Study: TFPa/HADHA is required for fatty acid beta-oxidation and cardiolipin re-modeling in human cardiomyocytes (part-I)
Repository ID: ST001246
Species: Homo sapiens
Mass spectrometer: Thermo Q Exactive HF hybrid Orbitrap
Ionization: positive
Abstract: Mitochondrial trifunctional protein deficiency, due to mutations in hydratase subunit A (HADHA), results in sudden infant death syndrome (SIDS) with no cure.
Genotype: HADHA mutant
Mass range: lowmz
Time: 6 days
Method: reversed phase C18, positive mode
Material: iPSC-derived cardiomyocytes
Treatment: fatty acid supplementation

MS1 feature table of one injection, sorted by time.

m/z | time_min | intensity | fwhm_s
666.603 | 7.45 | 5.9e5 | 5
671.560 | 7.45 | 5.6e5 | 5
642.595 | 7.45 | 2.6e5 | 5
130.161 | 7.46 | 4.8e5 | 4
663.453 | 7.46 | 1.8e5 | 6
129.102 | 7.47 | 6.1e5 | 43
686.585 | 7.47 | 3.3e5 | 5
580.603 | 7.47 | 2.8e5 | 4
706.682 | 7.47 | 1.9e5 | 4
196.180 | 7.47 | 1.9e5 | 19
214.070 | 7.47 | 3.0e5 | 20
214.112 | 7.47 | 1.7e5 | 6
162.154 | 7.47 | 1.7e5 | 4
735.734 | 7.48 | 2.0e6 | 4
269.226 | 7.48 | 5.0e5 | 6
195.157 | 7.48 | 4.0e5 | 274
948.762 | 7.48 | 2.7e5 | 4
738.598 | 7.48 | 1.8e5 | 2
692.667 | 7.49 | 5.6e5 | 4
721.717 | 7.49 | 1.7e5 | 4
749.749 | 7.50 | 8.8e5 | 4
834.679 | 7.50 | 5.9e5 | 5
709.718 | 7.50 | 4.6e5 | 5
812.697 | 7.50 | 4.3e5 | 3
728.569 | 7.50 | 3.6e5 | 4
723.734 | 7.50 | 2.0e5 | 4
604.602 | 7.50 | 1.1e6 | 5
279.145 | 7.50 | 2.7e5 | 8
214.070 | 7.52 | 2.0e5 | 3
632.633 | 7.54 | 8.1e5 | 7
654.616 | 7.54 | 2.6e5 | 4
149.030 | 7.56 | 1.6e5 | 2
606.618 | 7.57 | 9.5e5 | 5
130.162 | 7.57 | 5.1e5 | 3
125.107 | 7.57 | 3.7e5 | 62
628.600 | 7.57 | 3.4e5 | 4
537.395 | 7.58 | 2.7e5 | 7
693.723 | 7.58 | 2.2e5 | 4
369.352 | 7.58 | 2.8e5 | 5
653.548 | 7.58 | 2.3e5 | 6
619.506 | 7.59 | 2.2e5 | 3
130.153 | 7.59 | 1.7e5 | 3
691.418 | 7.60 | 2.5e5 | 9
164.921 | 7.60 | 2.4e5 | 71
342.168 | 7.61 | 2.1e5 | 5
580.296 | 7.61 | 1.7e5 | 8
214.955 | 7.63 | 1.7e5 | 4
213.232 | 7.64 | 1.6e5 | 6
214.953 | 7.64 | 1.6e5 | 5
279.145 | 7.65 | 2.4e5 | 5
142.004 | 7.65 | 2.1e5 | 35
130.154 | 7.65 | 1.8e5 | 4
210.312 | 7.65 | 1.8e5 | 2
217.970 | 7.65 | 1.7e5 | 2
579.293 | 7.67 | 4.5e5 | 14
130.153 | 7.70 | 2.1e5 | 9
131.156 | 7.71 | 1.6e5 | 17
621.629 | 7.72 | 1.5e6 | 5
524.459 | 7.72 | 1.3e6 | 4
692.619 | 7.72 | 8.7e5 | 4
697.575 | 7.72 | 7.4e5 | 4
130.162 | 7.72 | 5.4e5 | 2
139.123 | 7.72 | 4.5e5 | 66
214.074 | 7.72 | 4.4e5 | 10
547.449 | 7.72 | 3.3e5 | 4
650.644 | 7.72 | 2.6e5 | 3
663.453 | 7.72 | 2.6e5 | 13
750.557 | 7.72 | 2.3e5 | 5
432.238 | 7.72 | 2.3e5 | 8
786.636 | 7.72 | 2.3e5 | 6
415.211 | 7.72 | 2.3e5 | 11
419.316 | 7.72 | 2.2e5 | 4
722.749 | 7.72 | 2.0e5 | 4
201.164 | 7.72 | 1.6e5 | 7
132.138 | 7.73 | 7.5e5 | 104
135.084 | 7.73 | 5.2e5 | 29
708.734 | 7.73 | 4.4e5 | 4
643.611 | 7.73 | 3.0e5 | 5
189.164 | 7.75 | 2.3e5 | 6
145.101 | 7.76 | 2.6e5 | 4
573.464 | 7.76 | 4.7e5 | 5
279.145 | 7.76 | 2.3e5 | 13
130.153 | 7.76 | 1.9e5 | 6
278.893 | 7.76 | 1.7e5 | 4
214.105 | 7.77 | 4.8e5 | 51
279.177 | 7.77 | 3.0e5 | 75
279.173 | 7.78 | 2.4e5 | 3
415.272 | 7.78 | 1.7e5 | 8
550.474 | 7.79 | 7.9e5 | 5
214.072 | 7.79 | 2.7e5 | 3
196.180 | 7.79 | 1.9e5 | 7
589.438 | 7.79 | 1.7e5 | 4
164.930 | 7.82 | 1.9e5 | 20
149.031 | 7.83 | 1.8e5 | 5
135.084 | 7.83 | 5.3e5 | 9
658.611 | 7.83 | 2.9e5 | 5
214.074 | 7.84 | 4.3e5 | 3
636.629 | 7.84 | 2.4e5 | 5
130.153 | 7.84 | 2.2e5 | 4
650.644 | 7.84 | 2.1e5 | 2
214.954 | 7.84 | 2.1e5 | 3
214.109 | 7.85 | 2.5e5 | 3
213.231 | 7.85 | 2.0e5 | 4
142.996 | 7.85 | 1.8e5 | 12
210.084 | 7.86 | 1.6e5 | 2
547.506 | 7.87 | 4.9e5 | 5
580.296 | 7.89 | 1.8e5 | 6
429.240 | 7.90 | 3.0e5 | 20
198.177 | 7.91 | 2.4e5 | 4
149.030 | 7.91 | 1.8e5 | 8
256.821 | 7.93 | 1.9e5 | 15
132.138 | 7.95 | 7.5e5 | 27
579.293 | 7.95 | 5.5e5 | 58
130.153 | 7.95 | 2.2e5 | 11
214.954 | 7.95 | 1.9e5 | 4
605.547 | 7.97 | 2.1e5 | 5
149.029 | 7.98 | 1.9e5 | 4
214.033 | 7.98 | 1.8e5 | 16
196.865 | 7.98 | 1.6e5 | 4
819.625 | 7.99 | 3.4e5 | 4
129.102 | 8.00 | 6.8e5 | 99
814.671 | 8.00 | 4.1e5 | 5
647.558 | 8.02 | 3.3e5 | 5
210.084 | 8.02 | 1.9e5 | 4
270.230 | 8.02 | 1.8e5 | 5
673.574 | 8.02 | 1.6e5 | 6
214.099 | 8.02 | 8.8e5 | 20
239.225 | 8.05 | 1.9e5 | 24
218.121 | 8.05 | 1.6e5 | 5
208.891 | 8.06 | 1.9e5 | 7
196.180 | 8.06 | 1.8e5 | 11
149.016 | 8.07 | 2.0e5 | 6
288.922 | 8.07 | 1.7e5 | 4
149.031 | 8.08 | 1.8e5 | 4
691.419 | 8.09 | 3.4e5 | 19
149.017 | 8.09 | 2.8e5 | 9
279.145 | 8.09 | 2.6e5 | 16
196.159 | 8.09 | 2.5e5 | 36
676.660 | 8.10 | 3.0e5 | 5
213.159 | 8.10 | 1.8e5 | 7
698.642 | 8.11 | 3.5e5 | 5
608.633 | 8.11 | 2.9e5 | 4
130.166 | 8.11 | 2.2e5 | 2
214.109 | 8.12 | 2.4e5 | 7
210.314 | 8.12 | 1.6e5 | 6
214.148 | 8.12 | 1.7e5 | 8
217.969 | 8.12 | 1.7e5 | 7
688.600 | 8.12 | 1.7e5 | 3
950.777 | 8.13 | 2.1e5 | 4
751.765 | 8.13 | 1.9e5 | 4
632.634 | 8.14 | 1.1e6 | 5
737.749 | 8.14 | 4.5e5 | 5
342.168 | 8.15 | 1.8e5 | 7
214.070 | 8.16 | 2.6e5 | 8
142.004 | 8.16 | 1.9e5 | 4
656.631 | 8.18 | 1.9e5 | 4
634.650 | 8.19 | 4.8e5 | 5
196.865 | 8.20 | 1.6e5 | 3
213.191 | 8.20 | 2.2e5 | 34
218.121 | 8.22 | 2.6e5 | 3
198.177 | 8.27 | 3.0e5 | 22
214.102 | 8.27 | 1.1e6 | 19
196.180 | 8.30 | 1.9e5 | 20
254.824 | 8.31 | 1.7e5 | 7
580.296 | 8.32 | 2.1e5 | 11
342.168 | 8.33 | 2.1e5 | 2
130.161 | 8.33 | 5.7e5 | 4
214.031 | 8.35 | 1.6e5 | 6
213.230 | 8.35 | 2.0e5 | 4
218.121 | 8.35 | 1.7e5 | 2
130.153 | 8.36 | 2.2e5 | 10
317.115 | 8.37 | 7.4e5 | 79
214.109 | 8.40 | 2.7e5 | 11
214.146 | 8.40 | 2.0e5 | 8
196.159 | 8.40 | 2.0e5 | 14
552.490 | 8.41 | 5.3e5 | 6
226.951 | 8.42 | 5.4e5 | 92
124.087 | 8.44 | 4.1e5 | 37
130.153 | 8.44 | 2.2e5 | 10
218.121 | 8.44 | 2.2e5 | 1
214.071 | 8.44 | 2.2e5 | 6
216.923 | 8.45 | 7.2e5 | 78
812.655 | 8.45 | 6.1e5 | 4
149.019 | 8.45 | 4.3e5 | 4
198.177 | 8.45 | 2.6e5 | 4
817.610 | 8.45 | 5.3e5 | 4
795.628 | 8.47 | 1.7e5 | 4
210.312 | 8.47 | 1.7e5 | 5
213.191 | 8.48 | 2.4e5 | 3
256.821 | 8.48 | 2.0e5 | 20
198.862 | 8.48 | 1.8e5 | 5
419.315 | 8.50 | 1.7e5 | 3
158.964 | 8.51 | 1.6e5 | 3
236.072 | 8.51 | 1.0e6 | 82
214.105 | 8.52 | 2.9e5 | 4
279.173 | 8.52 | 2.2e5 | 4
415.272 | 8.52 | 1.7e5 | 4
342.168 | 8.53 | 2.0e5 | 3
158.154 | 8.53 | 2.0e5 | 15
196.865 | 8.53 | 1.7e5 | 10
125.107 | 8.54 | 4.1e5 | 64
214.109 | 8.54 | 2.5e5 | 10
575.537 | 8.54 | 2.3e5 | 4
848.728 | 8.56 | 3.6e5 | 4
218.121 | 8.57 | 2.3e5 | 2
196.180 | 8.57 | 2.1e5 | 8
213.159 | 8.58 | 3.7e5 | 3
214.953 | 8.58 | 2.0e5 | 3
213.232 | 8.58 | 1.8e5 | 3
214.070 | 8.58 | 2.8e5 | 9
210.315 | 8.58 | 1.8e5 | 6
217.967 | 8.58 | 1.6e5 | 12
214.101 | 8.59 | 1.0e6 | 12
206.894 | 8.60 | 2.8e5 | 63
124.087 | 8.62 | 3.3e5 | 9
342.168 | 8.63 | 2.2e5 | 9
135.084 | 8.63 | 5.3e5 | 55
225.209 | 8.64 | 5.8e5 | 80
303.147 | 8.64 | 3.1e5 | 76
218.920 | 8.64 | 2.6e5 | 77
227.206 | 8.64 | 1.8e5 | 32
239.225 | 8.69 | 1.8e5 | 11
214.101 | 8.70 | 9.9e5 | 16
130.162 | 8.70 | 4.0e5 | 4
196.180 | 8.70 | 1.9e5 | 13
432.238 | 8.73 | 1.7e5 | 9
214.109 | 8.73 | 2.3e5 | 4
190.050 | 8.74 | 1.7e5 | 3
226.217 | 8.76 | 2.2e5 | 19
214.070 | 8.77 | 2.8e5 | 8
218.121 | 8.78 | 1.9e5 | 5
130.153 | 8.79 | 2.1e5 | 9
797.784 | 8.79 | 2.0e5 | 6
196.159 | 8.79 | 1.8e5 | 31
612.593 | 8.79 | 1.8e5 | 5
663.453 | 8.80 | 3.0e5 | 2
210.312 | 8.81 | 1.9e5 | 6
142.996 | 8.81 | 1.7e5 | 6
217.970 | 8.81 | 1.6e5 | 6
132.138 | 8.82 | 8.1e5 | 50
966.827 | 8.83 | 4.0e5 | 4
887.689 | 8.84 | 2.1e6 | 3
573.488 | 8.84 | 1.4e6 | 7
910.760 | 8.84 | 1.1e6 | 4
903.662 | 8.84 | 4.7e5 | 2
952.811 | 8.84 | 4.7e5 | 3
198.177 | 8.84 | 2.9e5 | 3
121.028 | 8.84 | 2.7e5 | 39
865.706 | 8.84 | 2.4e5 | 4
938.796 | 8.84 | 2.1e5 | 4
156.113 | 8.85 | 1.4e6 | 284
197.081 | 8.85 | 6.1e5 | 4
279.145 | 8.85 | 3.2e5 | 30
220.679 | 8.85 | 2.7e5 | 4
220.930 | 8.85 | 1.7e5 | 4
164.136 | 8.86 | 3.8e5 | 247
415.212 | 8.86 | 2.1e5 | 21
214.146 | 8.86 | 1.9e5 | 8
213.232 | 8.86 | 1.7e5 | 2
880.717 | 8.86 | 1.7e5 | 4
909.744 | 8.87 | 9.0e5 | 5
886.746 | 8.87 | 2.2e5 | 4
623.504 | 8.87 | 1.9e5 | 5
214.102 | 8.89 | 8.3e5 | 5
366.285 | 8.89 | 1.9e5 | 10
881.720 | 8.89 | 1.6e5 | 2
419.315 | 8.90 | 2.6e5 | 18
130.161 | 8.92 | 7.0e5 | 12
338.342 | 8.92 | 3.2e5 | 39
350.254 | 8.92 | 3.1e5 | 42
217.967 | 8.92 | 1.8e5 | 6
135.084 | 8.93 | 5.1e5 | 3
760.585 | 8.93 | 3.0e5 | 7
864.722 | 8.93 | 2.4e5 | 2
798.790 | 8.93 | 2.2e5 | 2
797.785 | 8.93 | 2.2e5 | 4
236.168 | 8.94 | 1.1e6 | 38
331.248 | 8.94 | 1.8e5 | 8
210.084 | 8.94 | 1.6e5 | 11
142.004 | 8.97 | 2.6e5 | 24
625.519 | 8.98 | 6.3e5 | 5
190.050 | 8.99 | 1.7e5 | 5
447.347 | 8.99 | 3.3e5 | 97
149.030 | 8.99 | 2.1e5 | 8
196.180 | 8.99 | 1.9e5 | 7
213.161 | 9.00 | 2.7e5 | 2
196.159 | 9.00 | 1.8e5 | 5
217.970 | 9.00 | 1.8e5 | 4
124.087 | 9.02 | 3.5e5 | 48
149.016 | 9.02 | 3.3e5 | 5
437.345 | 9.02 | 2.7e5 | 21
130.153 | 9.02 | 2.1e5 | 5
269.226 | 9.02 | 2.0e5 | 4
214.109 | 9.04 | 2.9e5 | 15
210.312 | 9.04 | 1.7e5 | 5
213.232 | 9.04 | 2.1e5 | 6
450.358 | 9.04 | 1.9e5 | 13
213.191 | 9.05 | 2.1e5 | 11
130.153 | 9.05 | 2.0e5 | 4
226.951 | 9.06 | 4.4e5 | 12
626.608 | 9.06 | 2.3e5 | 7
159.030 | 9.07 | 6.9e5 | 51
213.229 | 9.07 | 2.4e5 | 3
214.953 | 9.07 | 2.2e5 | 6
210.315 | 9.08 | 2.0e5 | 7
579.292 | 9.09 | 2.9e5 | 9
413.266 | 9.10 | 2.3e6 | 12
216.923 | 9.10 | 4.3e5 | 12
279.173 | 9.10 | 3.0e5 | 16
432.238 | 9.10 | 1.6e5 | 7
149.031 | 9.11 | 2.4e5 | 4
196.180 | 9.11 | 2.0e5 | 6
429.240 | 9.11 | 1.8e5 | 5
196.159 | 9.12 | 1.7e5 | 6
214.149 | 9.12 | 1.6e5 | 5
303.147 | 9.13 | 2.4e5 | 7
214.032 | 9.13 | 2.1e5 | 21
850.707 | 9.14 | 4.3e5 | 5
214.070 | 9.14 | 2.3e5 | 4
218.920 | 9.14 | 2.0e5 | 9
125.107 | 9.15 | 4.4e5 | 39
130.153 | 9.15 | 2.3e5 | 4
409.382 | 9.15 | 1.9e5 | 3
187.062 | 9.16 | 8.8e5 | 247
797.785 | 9.16 | 5.7e5 | 5
213.233 | 9.16 | 1.8e5 | 3
200.192 | 9.16 | 1.8e5 | 2
135.084 | 9.17 | 5.7e5 | 22
239.225 | 9.18 | 1.7e5 | 7
121.028 | 9.19 | 3.0e5 | 7
371.315 | 9.19 | 2.1e5 | 4
366.285 | 9.19 | 1.7e5 | 11
575.503 | 9.19 | 2.9e5 | 7
196.159 | 9.19 | 1.9e5 | 11
190.050 | 9.19 | 1.7e5 | 4
573.488 | 9.20 | 5.6e5 | 5
844.718 | 9.20 | 2.9e5 | 4
799.797 | 9.20 | 2.0e5 | 5
192.074 | 9.20 | 2.0e5 | 8
892.738 | 9.20 | 1.7e5 | 6
760.584 | 9.21 | 2.1e5 | 5
480.395 | 9.21 | 1.8e5 | 5
757.613 | 9.21 | 2.1e6 | 4
187.057 | 9.21 | 6.1e5 | 213
331.248 | 9.21 | 2.0e5 | 5
918.753 | 9.21 | 1.7e5 | 2
393.290 | 9.22 | 4.5e5 | 98
576.505 | 9.22 | 1.6e5 | 4
200.074 | 9.23 | 6.3e5 | 300
149.030 | 9.23 | 2.1e5 | 8
214.031 | 9.23 | 1.6e5 | 3
198.177 | 9.25 | 2.7e5 | 4
129.102 | 9.25 | 6.3e5 | 7
532.439 | 9.26 | 3.8e5 | 19
816.707 | 9.26 | 3.4e5 | 6
921.744 | 9.26 | 2.1e5 | 4
190.050 | 9.26 | 1.8e5 | 3
210.084 | 9.26 | 1.7e5 | 2
214.953 | 9.26 | 1.6e5 | 5
883.727 | 9.27 | 1.1e6 | 4
467.316 | 9.27 | 2.0e5 | 4
399.253 | 9.27 | 1.9e5 | 4
441.300 | 9.27 | 1.7e5 | 3
627.534 | 9.28 | 3.0e5 | 7
535.378 | 9.28 | 2.0e5 | 4
455.315 | 9.28 | 1.7e5 | 3
950.796 | 9.29 | 2.1e6 | 4
908.747 | 9.29 | 1.7e6 | 4
907.728 | 9.29 | 1.4e6 | 4
964.811 | 9.29 | 1.2e6 | 4
197.081 | 9.29 | 9.5e5 | 4
936.780 | 9.29 | 5.7e5 | 4
842.723 | 9.29 | 3.0e5 | 8
901.647 | 9.29 | 2.8e5 | 4
884.730 | 9.29 | 2.6e5 | 3
220.175 | 9.29 | 2.4e5 | 4
603.441 | 9.29 | 2.0e5 | 2
713.551 | 9.29 | 2.0e5 | 2
220.426 | 9.29 | 1.6e5 | 4
922.762 | 9.30 | 3.4e5 | 4
826.820 | 9.30 | 1.8e5 | 4
132.138 | 9.31 | 8.2e5 | 15
740.676 | 9.33 | 1.8e5 | 4
625.519 | 9.33 | 2.6e5 | 6
825.817 | 9.33 | 2.3e5 | 5
944.770 | 9.33 | 2.1e5 | 6
217.967 | 9.33 | 2.1e5 | 13
130.153 | 9.35 | 1.9e5 | 4
210.315 | 9.35 | 1.7e5 | 9
338.233 | 9.35 | 7.5e5 | 104
766.691 | 9.35 | 3.7e5 | 5
640.623 | 9.35 | 3.4e5 | 8
771.646 | 9.35 | 2.0e5 | 2
869.740 | 9.35 | 1.9e5 | 5
214.080 | 9.36 | 1.4e6 | 11
214.074 | 9.36 | 6.4e5 | 17
213.231 | 9.36 | 2.4e5 | 3
214.954 | 9.36 | 2.4e5 | 2
750.557 | 9.38 | 2.5e5 | 6
218.920 | 9.38 | 1.6e5 | 10
